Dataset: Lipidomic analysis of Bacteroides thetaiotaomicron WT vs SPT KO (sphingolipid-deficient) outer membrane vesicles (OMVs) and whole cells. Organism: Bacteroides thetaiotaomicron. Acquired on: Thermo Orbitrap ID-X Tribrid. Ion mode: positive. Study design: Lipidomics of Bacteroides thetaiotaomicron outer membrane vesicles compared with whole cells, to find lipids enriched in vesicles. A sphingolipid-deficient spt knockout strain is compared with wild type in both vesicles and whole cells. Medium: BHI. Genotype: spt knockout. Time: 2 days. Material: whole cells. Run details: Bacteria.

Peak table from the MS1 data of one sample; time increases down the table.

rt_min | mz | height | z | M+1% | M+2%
14.35 | 490.881 | 1.0e5 | - | - | -
14.35 | 580.824 | 7.0e4 | - | - | -
14.35 | 396.836 | 4.2e4 | - | - | -
14.36 | 436.851 | 1.9e5 | - | - | -
14.36 | 400.879 | 1.8e5 | - | - | -
14.36 | 450.866 | 1.0e5 | - | - | -
14.36 | 544.853 | 8.0e4 | - | - | -
14.36 | 346.908 | 2.0e5 | - | - | -
14.36 | 232.928 | 6.8e4 | - | - | -
14.36 | 540.809 | 5.2e4 | - | - | -
14.37 | 504.838 | 7.0e4 | - | - | -
14.38 | 410.851 | 5.3e4 | - | - | -
14.38 | 270.921 | 5.3e4 | - | - | -
14.39 | 414.895 | 1.0e5 | - | - | -
14.40 | 454.851 | 4.5e4 | - | - | -
14.41 | 518.854 | 5.1e4 | - | - | -
14.42 | 468.867 | 8.2e4 | - | - | -
14.43 | 482.883 | 5.6e4 | - | - | -
14.44 | 478.839 | 4.7e4 | - | - | -
14.44 | 246.206 | 6.4e4 | - | - | -
14.44 | 338.909 | 6.1e4 | - | - | -
14.46 | 260.222 | 5.3e4 | - | - | -
14.48 | 214.918 | 1.1e5 | - | - | -
14.55 | 278.233 | 7.6e4 | - | - | -
